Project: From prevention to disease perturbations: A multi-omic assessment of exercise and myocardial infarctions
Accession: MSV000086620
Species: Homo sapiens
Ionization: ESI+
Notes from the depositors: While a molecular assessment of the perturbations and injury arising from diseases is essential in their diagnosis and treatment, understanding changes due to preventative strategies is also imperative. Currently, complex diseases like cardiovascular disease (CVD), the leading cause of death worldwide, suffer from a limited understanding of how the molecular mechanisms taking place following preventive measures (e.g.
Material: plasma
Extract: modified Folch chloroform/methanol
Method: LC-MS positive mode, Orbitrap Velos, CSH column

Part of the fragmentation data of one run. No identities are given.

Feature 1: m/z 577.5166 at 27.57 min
135.083 (16), 149.131 (13), 239.226 (52), 247.248 (24), 263.250 (16), 264.277 (16), 265.248 (100), 313.273 (26), 319.275 (15), 320.289 (24), 321.266 (18), 502.466 (10), 503.601 (14), 577.512 (54)

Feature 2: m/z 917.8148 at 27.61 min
343.079 (21), 575.597 (33), 578.596 (63), 589.548 (46), 606.869 (35), 625.597 (29), 635.570 (84), 644.671 (22), 647.588 (100), 661.508 (87), 671.022 (29), 857.925 (33), 899.958 (69), 900.813 (31)

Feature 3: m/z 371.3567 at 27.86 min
135.146 (35), 147.110 (31), 161.162 (38), 204.165 (37), 216.166 (39), 230.183 (34), 234.203 (38), 243.228 (53), 244.222 (100), 258.237 (62), 259.266 (34), 260.245 (69), 274.267 (53), 288.278 (56)

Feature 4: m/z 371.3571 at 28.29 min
243.276 (51), 244.271 (100), 246.291 (18), 248.292 (26), 258.293 (65), 259.321 (38), 260.275 (72), 272.248 (17), 273.262 (21), 274.284 (56), 286.290 (20), 287.285 (18), 288.262 (62), 314.305 (28)

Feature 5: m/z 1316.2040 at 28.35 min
1183.981 (7), 1185.123 (5), 1264.392 (10), 1266.974 (7), 1268.120 (13), 1269.521 (5), 1279.081 (7), 1285.024 (4), 1297.141 (26), 1297.949 (100), 1298.932 (54)

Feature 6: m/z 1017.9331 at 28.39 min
369.358 (100), 493.483 (5), 565.503 (4), 647.641 (23), 649.586 (45), 729.660 (5), 737.747 (8)

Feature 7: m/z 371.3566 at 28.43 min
135.154 (34), 147.157 (35), 161.194 (38), 162.158 (32), 204.218 (38), 216.222 (44), 234.264 (41), 243.234 (48), 244.242 (100), 258.260 (61), 259.264 (34), 260.266 (68), 274.299 (53), 288.306 (62)

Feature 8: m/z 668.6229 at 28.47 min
369.437 (38), 370.348 (100), 371.458 (62), 651.751 (11), 660.002 (5)

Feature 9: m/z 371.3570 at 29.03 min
190.237 (32), 204.238 (35), 215.251 (31), 216.233 (44), 230.231 (35), 234.255 (39), 243.263 (48), 244.214 (100), 257.270 (28), 258.248 (65), 259.246 (33), 260.233 (72), 274.234 (56), 288.247 (63)

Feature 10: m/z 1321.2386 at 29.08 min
632.664 (28), 897.836 (15), 996.211 (25), 1041.935 (25), 1052.838 (30), 1121.869 (22), 1233.384 (16), 1265.034 (15), 1270.744 (30), 1273.189 (22), 1283.966 (15), 1285.161 (44), 1303.000 (18), 1303.949 (100)

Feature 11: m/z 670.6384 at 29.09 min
191.230 (4), 258.314 (6), 303.212 (9), 369.427 (29), 370.358 (100), 371.353 (60), 411.271 (6), 482.443 (10), 495.138 (4), 510.571 (4), 624.404 (6), 635.037 (6), 652.659 (25), 653.444 (20)

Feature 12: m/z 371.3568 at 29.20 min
135.144 (38), 147.135 (35), 161.161 (37), 162.181 (32), 204.210 (35), 216.210 (43), 234.224 (37), 243.220 (48), 244.234 (100), 258.239 (61), 259.260 (34), 260.261 (67), 274.290 (53), 288.271 (65)

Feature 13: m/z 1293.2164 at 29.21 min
983.641 (10), 990.925 (10), 1039.863 (52), 1041.893 (100), 1059.782 (14), 1081.883 (52), 1083.857 (17), 1097.936 (17), 1123.964 (9), 1237.941 (32), 1238.798 (17), 1240.043 (14), 1274.466 (17), 1275.279 (13)

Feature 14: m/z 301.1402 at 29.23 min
135.149 (21), 149.117 (30), 177.174 (16), 179.146 (23), 189.166 (74), 191.168 (55), 205.243 (34), 240.969 (14), 245.152 (77), 255.304 (20), 282.281 (15), 283.167 (36), 284.107 (15), 301.136 (100)

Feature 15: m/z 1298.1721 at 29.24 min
201.762 (47), 205.031 (46), 230.171 (46), 232.882 (50), 282.153 (49), 433.337 (43), 541.513 (52), 559.001 (46), 583.853 (44), 675.254 (59), 732.847 (56), 820.465 (47), 1148.665 (57), 1279.958 (100)

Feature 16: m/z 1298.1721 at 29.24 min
1045.956 (12), 1047.009 (15), 1240.750 (14), 1249.964 (14), 1250.828 (9), 1252.169 (15), 1253.199 (13), 1267.959 (23), 1269.080 (33), 1280.097 (100), 1281.088 (48), 1282.089 (35), 1283.216 (41), 1284.381 (18)

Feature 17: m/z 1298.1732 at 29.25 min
187.085 (100), 195.851 (91), 203.971 (84), 242.826 (89), 271.990 (90), 278.856 (92), 418.664 (85), 475.323 (94), 623.087 (96), 644.772 (95), 663.684 (88), 672.319 (85), 775.032 (97)

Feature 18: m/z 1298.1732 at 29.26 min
1043.882 (20), 1044.890 (43), 1045.956 (44), 1167.097 (19), 1238.243 (19), 1241.034 (28), 1248.767 (18), 1267.084 (18), 1268.247 (29), 1279.023 (100), 1280.074 (42), 1281.172 (48), 1282.144 (35), 1289.079 (16)

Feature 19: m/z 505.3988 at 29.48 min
253.085 (19), 386.957 (14), 406.264 (9), 417.262 (9), 420.227 (14), 429.283 (13), 431.496 (10), 437.279 (8), 445.248 (39), 447.268 (43), 487.219 (100), 488.173 (22), 496.833 (73), 497.585 (14)

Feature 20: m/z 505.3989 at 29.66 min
252.953 (16), 283.186 (11), 375.391 (14), 417.236 (10), 420.038 (14), 421.111 (10), 429.309 (12), 445.214 (27), 447.264 (44), 469.269 (13), 487.407 (81), 488.300 (15), 496.934 (100), 505.396 (31)

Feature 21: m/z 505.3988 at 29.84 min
386.845 (17), 389.043 (15), 420.828 (19), 429.295 (18), 445.150 (29), 447.218 (39), 448.162 (19), 461.128 (13), 462.974 (19), 469.309 (31), 487.454 (86), 488.480 (28), 496.113 (14), 496.964 (100)

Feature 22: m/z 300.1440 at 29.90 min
149.066 (13), 197.111 (31), 199.179 (9), 201.111 (8), 204.152 (12), 217.275 (8), 227.286 (10), 239.141 (33), 241.199 (13), 242.038 (23), 245.102 (71), 281.273 (8), 282.195 (33), 283.311 (100)

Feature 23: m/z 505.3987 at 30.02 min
253.042 (31), 329.330 (11), 386.991 (18), 393.258 (13), 411.182 (13), 420.946 (11), 429.288 (12), 445.167 (36), 447.229 (35), 469.406 (13), 486.713 (39), 487.484 (86), 488.328 (13), 496.989 (100)

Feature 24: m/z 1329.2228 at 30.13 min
675.513 (100), 676.519 (52), 964.322 (5), 1042.796 (4), 1197.673 (4), 1221.783 (6), 1263.786 (5), 1268.175 (6), 1270.881 (7), 1286.808 (8), 1287.624 (5), 1309.850 (5), 1310.867 (10), 1311.786 (10)

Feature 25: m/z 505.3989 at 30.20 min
253.110 (21), 371.063 (15), 393.190 (12), 419.677 (13), 420.513 (11), 429.359 (13), 445.487 (12), 447.304 (41), 461.254 (11), 463.159 (18), 476.984 (11), 487.340 (79), 488.410 (32), 496.904 (100)

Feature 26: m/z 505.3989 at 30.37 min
253.122 (27), 267.216 (10), 371.209 (10), 387.149 (13), 419.990 (10), 421.232 (14), 445.269 (17), 446.341 (12), 447.301 (23), 486.467 (12), 487.414 (100), 488.426 (22), 496.914 (53), 497.542 (17)

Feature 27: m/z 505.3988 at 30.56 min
226.911 (15), 253.058 (20), 269.068 (16), 350.141 (9), 386.902 (14), 392.701 (8), 420.504 (10), 428.069 (10), 436.868 (14), 445.271 (26), 447.215 (37), 487.485 (88), 488.659 (11), 496.949 (100)

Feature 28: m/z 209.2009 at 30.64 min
100.130 (4), 139.059 (15), 148.979 (100), 166.994 (46), 182.171 (14), 191.019 (77)

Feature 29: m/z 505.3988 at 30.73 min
174.183 (11), 253.053 (32), 386.784 (11), 419.937 (16), 420.945 (15), 445.161 (40), 447.152 (42), 469.331 (23), 475.327 (16), 486.724 (27), 487.449 (79), 488.500 (19), 496.754 (100), 497.422 (13)

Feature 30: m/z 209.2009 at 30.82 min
139.121 (13), 149.004 (100), 167.073 (50), 191.026 (79)

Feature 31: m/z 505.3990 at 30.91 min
253.087 (19), 388.121 (11), 388.897 (10), 419.119 (15), 420.180 (18), 421.054 (15), 445.304 (37), 447.328 (48), 469.421 (15), 486.378 (21), 487.415 (100), 488.480 (32), 496.791 (83), 497.477 (52)

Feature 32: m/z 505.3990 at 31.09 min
253.080 (14), 387.165 (12), 389.034 (14), 420.010 (18), 420.829 (19), 429.150 (19), 444.783 (20), 445.500 (24), 447.225 (54), 469.351 (20), 486.211 (19), 487.287 (74), 488.092 (34), 496.909 (100)

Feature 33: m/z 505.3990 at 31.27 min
253.011 (15), 387.046 (25), 388.883 (12), 420.156 (11), 420.954 (16), 424.961 (12), 445.199 (47), 447.175 (36), 463.199 (11), 469.086 (18), 487.464 (60), 488.423 (16), 496.718 (100), 497.366 (29)

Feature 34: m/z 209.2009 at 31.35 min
139.171 (13), 149.014 (100), 167.001 (53), 182.214 (20), 191.034 (83)

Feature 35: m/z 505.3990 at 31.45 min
253.010 (21), 387.186 (14), 415.079 (14), 419.998 (27), 429.318 (13), 445.325 (27), 447.248 (41), 469.417 (20), 470.320 (14), 487.291 (100), 488.304 (30), 496.739 (79), 497.467 (33), 505.401 (49)

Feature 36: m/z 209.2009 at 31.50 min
100.102 (4), 139.110 (15), 148.999 (100), 167.012 (49), 191.018 (83)

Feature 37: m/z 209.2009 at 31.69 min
100.097 (6), 139.076 (20), 148.991 (100), 166.994 (50), 190.986 (86)

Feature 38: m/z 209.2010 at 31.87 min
100.125 (5), 139.110 (15), 149.025 (100), 167.021 (53), 182.177 (16), 191.066 (78)

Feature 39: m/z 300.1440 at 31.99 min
112.102 (6), 147.050 (16), 161.973 (9), 188.839 (12), 203.948 (6), 215.086 (10), 229.126 (5), 242.957 (20), 245.013 (14), 256.029 (9), 270.060 (17), 281.229 (6), 282.253 (28), 283.158 (100)

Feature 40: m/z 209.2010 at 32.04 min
139.071 (15), 149.047 (100), 167.022 (55), 182.200 (13), 190.975 (73)

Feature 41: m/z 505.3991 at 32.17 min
253.111 (14), 329.268 (15), 362.032 (15), 387.044 (20), 419.855 (24), 420.866 (14), 445.306 (24), 447.250 (33), 469.292 (16), 486.682 (40), 487.538 (60), 488.254 (24), 496.088 (19), 497.081 (100)

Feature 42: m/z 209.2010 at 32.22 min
139.125 (13), 149.016 (100), 166.185 (4), 167.043 (45), 182.176 (15), 190.990 (90)

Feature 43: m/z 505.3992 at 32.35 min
252.995 (14), 269.185 (14), 411.227 (25), 417.280 (13), 420.139 (16), 429.268 (15), 443.505 (13), 445.172 (29), 447.219 (66), 463.097 (16), 486.579 (18), 487.493 (100), 488.300 (40), 496.899 (98)

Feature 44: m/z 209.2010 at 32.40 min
100.077 (5), 139.137 (15), 148.995 (100), 167.065 (44), 191.016 (79)

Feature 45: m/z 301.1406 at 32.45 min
171.079 (13), 189.007 (6), 217.240 (2), 241.097 (9), 245.065 (52), 258.968 (12), 272.307 (7), 282.190 (12), 283.031 (27), 301.143 (100)

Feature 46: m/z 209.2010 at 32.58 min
139.113 (14), 149.009 (100), 167.039 (53), 182.207 (21), 191.028 (88)

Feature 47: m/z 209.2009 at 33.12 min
100.129 (4), 139.103 (16), 149.018 (100), 166.994 (50), 182.144 (15), 190.996 (84)

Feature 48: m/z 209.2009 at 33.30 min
139.171 (15), 149.019 (100), 166.965 (52), 182.176 (14), 190.987 (84)

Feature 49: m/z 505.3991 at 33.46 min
253.005 (17), 389.058 (22), 420.138 (17), 420.992 (12), 443.292 (10), 445.233 (18), 447.400 (51), 460.818 (13), 463.181 (30), 469.195 (11), 487.221 (100), 488.296 (24), 496.892 (56), 497.660 (15)

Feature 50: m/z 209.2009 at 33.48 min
100.105 (5), 139.076 (16), 148.989 (100), 166.991 (51), 182.216 (15), 191.023 (80)

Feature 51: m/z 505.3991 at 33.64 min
175.204 (14), 253.152 (15), 267.000 (17), 375.156 (18), 386.958 (17), 389.125 (12), 420.286 (12), 422.927 (18), 445.199 (50), 447.186 (50), 487.243 (74), 488.230 (29), 497.115 (100), 505.403 (41)

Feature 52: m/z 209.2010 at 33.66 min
139.103 (14), 149.009 (100), 166.993 (54), 182.114 (17), 191.002 (82)

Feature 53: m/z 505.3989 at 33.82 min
252.895 (14), 357.209 (13), 389.242 (16), 411.349 (12), 420.968 (10), 445.190 (22), 446.794 (32), 447.415 (14), 462.162 (12), 469.319 (15), 487.215 (67), 488.243 (16), 496.812 (100), 497.442 (24)

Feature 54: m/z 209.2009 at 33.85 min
139.149 (16), 148.999 (100), 166.991 (51), 182.233 (14), 190.082 (5), 191.027 (87)

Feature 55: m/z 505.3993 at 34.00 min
253.000 (19), 386.841 (23), 389.125 (24), 393.281 (11), 419.477 (21), 420.250 (13), 421.185 (14), 445.290 (41), 447.208 (52), 463.100 (12), 487.183 (89), 488.321 (44), 496.833 (100), 497.475 (26)

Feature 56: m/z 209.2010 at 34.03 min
100.120 (5), 139.142 (11), 149.020 (100), 167.049 (44), 182.223 (15), 191.008 (74)
